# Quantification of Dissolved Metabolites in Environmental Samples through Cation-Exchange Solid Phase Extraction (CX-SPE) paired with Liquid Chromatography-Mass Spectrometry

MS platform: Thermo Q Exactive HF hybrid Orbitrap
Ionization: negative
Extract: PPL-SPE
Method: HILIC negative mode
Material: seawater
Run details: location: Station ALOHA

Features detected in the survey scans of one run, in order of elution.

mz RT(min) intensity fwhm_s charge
188.083 19.39 3.7e4 23 -
141.020 19.40 4.3e4 11 -
69.016 19.40 4.1e4 13 -
61.001 19.42 2.6e5 7 -
107.060 19.43 3.9e4 26 -
61.996 19.47 2.6e5 6 -
226.110 19.47 3.7e4 25 -
163.070 19.53 4.0e4 50 -
211.912 19.63 4.4e4 24 -
227.393 19.63 4.2e4 74 -
61.010 19.63 4.0e4 15 -
61.017 19.65 1.4e5 12 -
212.131 19.66 4.4e4 7 -
96.987 19.72 4.2e4 179 -
273.111 19.75 3.9e4 6 -
84.990 19.75 3.9e4 78 -
79.956 19.80 4.0e4 39 -
154.959 19.81 1.2e5 314 -
211.278 19.83 4.6e4 43 -
212.876 19.83 4.4e4 43 -
350.871 19.85 4.1e4 44 -
114.935 19.88 8.3e4 37 -
75.993 19.88 5.3e4 175 -
436.836 19.93 4.3e4 11 -
61.027 19.95 6.5e4 38 -
208.935 19.95 6.5e4 101 -
125.899 19.95 5.7e4 22 -
141.020 19.95 3.7e4 16 -
120.032 19.96 3.9e4 12 -
212.016 19.96 3.8e4 18 -
134.864 19.98 4.4e4 70 -
124.014 19.98 3.9e4 51 -
66.017 19.98 3.8e4 10 -
170.047 20.01 6.8e4 13 -
259.096 20.01 5.3e4 69 -
121.003 20.04 4.0e4 24 -
282.112 20.08 3.7e4 11 -
166.957 20.09 1.6e5 352 -
251.105 20.09 4.8e4 34 -
215.057 20.11 4.5e4 47 -
165.066 20.11 4.4e4 34 -
258.100 20.11 4.3e4 45 -
170.072 20.11 4.3e4 19 -
88.039 20.11 3.7e4 14 -
96.032 20.11 3.7e4 38 -
61.027 20.13 6.4e4 19 -
227.393 20.13 3.8e4 21 -
213.090 20.16 9.7e4 10 -
108.032 20.16 6.2e4 75 -
242.176 20.16 4.3e4 42 -
118.004 20.21 5.7e4 35 -
167.046 20.21 5.4e4 92 -
93.019 20.21 5.2e4 15 -
221.068 20.21 5.0e4 89 -
68.024 20.21 4.8e4 14 -
91.021 20.23 1.0e5 310 -
142.061 20.23 4.6e4 62 -
211.063 20.23 4.4e4 7 -
158.016 20.23 4.2e4 44 -
214.081 20.24 1.6e5 82 -
144.975 20.24 1.1e5 200 -
119.048 20.24 5.8e4 32 -
131.061 20.24 5.6e4 72 -
149.071 20.24 4.5e4 24 -
179.093 20.24 3.9e4 41 -
233.068 20.24 3.9e4 17 -
266.116 20.24 3.8e4 14 -
198.078 20.26 2.6e5 113 -
231.100 20.26 4.1e4 51 -
201.042 20.26 3.8e4 31 -
121.059 20.27 6.9e4 16 -
126.066 20.27 5.1e4 79 -
103.029 20.27 4.5e4 29 -
188.065 20.27 4.1e4 48 -
227.392 20.32 4.4e4 39 -
78.958 20.32 4.1e4 81 -
180.958 20.34 1.3e5 236 -
88.003 20.34 7.2e4 80 -
123.067 20.34 6.2e4 36 -
212.019 20.34 5.2e4 19 -
195.052 20.34 4.1e4 9 -
143.045 20.34 3.9e4 20 -
148.015 20.34 3.7e4 7 -
214.082 20.36 1.6e5 8 -
132.039 20.36 8.0e4 31 -
139.062 20.36 5.5e4 98 -
285.111 20.36 4.2e4 14 -
257.080 20.36 4.2e4 26 -
216.053 20.36 3.7e4 23 -
370.864 20.37 5.9e4 76 -
303.903 20.39 4.9e4 11 -
187.098 20.39 4.3e4 65 -
199.098 20.39 4.0e4 27 -
61.009 20.39 3.9e4 30 -
171.031 20.39 3.9e4 37 -
138.030 20.41 2.0e5 70 -
164.082 20.41 1.2e5 174 -
192.078 20.41 7.1e4 86 -
61.027 20.41 6.4e4 26 -
227.069 20.41 5.0e4 25 -
170.072 20.41 4.4e4 11 -
173.035 20.41 4.0e4 29 -
189.089 20.41 3.7e4 8 -
121.003 20.42 4.5e4 16 -
170.996 20.42 4.2e4 10 -
258.100 20.44 5.1e4 29 -
440.861 20.44 4.9e4 80 -
188.083 20.44 4.1e4 17 -
181.052 20.45 4.0e4 52 -
79.956 20.45 3.9e4 18 -
151.070 20.47 6.2e4 33 -
204.078 20.47 3.7e4 30 -
61.017 20.49 2.2e5 7 -
96.987 20.49 4.3e4 40 -
273.112 20.50 3.8e4 10 -
61.002 20.52 9.8e4 6 -
350.871 20.52 4.1e4 37 -
195.089 20.54 4.2e4 20 -
212.876 20.55 4.4e4 56 -
92.049 20.57 1.9e5 371 -
114.935 20.57 7.2e4 32 -
61.036 20.57 6.9e4 60 -
61.017 20.60 1.3e5 6 -
82.960 20.60 3.8e4 13 -
227.069 20.63 5.5e4 61 -
161.054 20.63 4.0e4 8 -
436.835 20.65 3.7e4 9 -
112.014 20.67 5.6e4 110 -
61.002 20.68 1.3e5 9 -
124.014 20.68 4.8e4 8 -
418.867 20.68 4.0e4 50 -
294.904 20.70 2.2e5 234 -
109.941 20.70 6.4e4 69 -
84.027 20.73 1.1e5 82 -
84.990 20.73 4.5e4 21 -
85.003 20.75 4.5e4 32 -
118.004 20.75 4.5e4 10 -
120.032 20.75 3.7e4 10 -
156.943 20.78 6.5e4 67 -
129.055 20.80 6.1e4 69 -
61.010 20.90 4.0e4 13 -
238.109 20.90 3.7e4 26 -
204.089 20.91 1.5e5 39 -
132.020 20.91 9.6e4 87 -
128.034 20.91 9.6e4 109 -
61.027 20.91 7.0e4 18 -
125.071 20.91 6.4e4 81 -
84.044 20.91 6.4e4 41 -
93.020 20.91 5.9e4 20 -
93.034 20.93 1.8e5 113 -
87.008 20.93 1.3e5 139 -
140.965 20.93 9.5e4 187 -
61.018 20.93 7.4e4 12 -
189.089 20.93 3.7e4 10 -
83.032 20.95 6.4e4 37 -
139.014 20.95 6.0e4 43 -
187.073 20.95 5.2e4 28 -
109.023 20.95 3.7e4 8 -
67.029 20.98 2.5e5 104 -
61.017 20.98 1.9e5 17 -
205.073 20.98 1.8e5 57 -
210.079 20.98 1.7e5 114 -
183.067 20.98 1.5e5 72 -
142.040 20.98 1.5e5 75 -
172.051 20.98 1.3e5 20 -
230.105 20.98 1.2e5 42 -
72.008 20.98 1.1e5 81 -
141.066 20.98 1.1e5 55 -
165.041 20.98 1.0e5 47 -
155.046 20.98 1.0e5 55 -
188.094 20.98 8.4e4 40 -
223.074 20.98 6.3e4 38 -
209.068 20.98 5.5e4 54 -
211.063 20.98 5.2e4 21 -
174.031 20.98 4.9e4 72 -
242.176 20.98 4.6e4 13 -
252.101 20.98 4.3e4 30 -
148.014 20.98 3.9e4 22 -
216.089 20.99 2.7e5 101 -
89.013 20.99 2.6e5 72 -
114.019 20.99 2.2e5 113 -
100.039 20.99 2.2e5 148 -
127.050 20.99 2.1e5 89 -
139.051 20.99 2.1e5 101 -
184.063 20.99 2.0e5 47 -
84.019 20.99 2.0e5 41 -
179.057 20.99 1.8e5 101 -
94.004 20.99 1.8e5 45 -
134.072 20.99 1.8e5 113 -
151.051 20.99 1.7e5 55 -
188.057 20.99 1.7e5 72 -
119.061 20.99 1.6e5 73 -
117.020 20.99 1.6e5 21 -
165.078 20.99 1.6e5 108 -
135.030 20.99 1.6e5 55 -
176.046 20.99 1.5e5 56 -
161.083 20.99 1.4e5 112 -
200.094 20.99 1.4e5 102 -
225.089 20.99 1.4e5 104 -
137.046 20.99 1.3e5 103 -
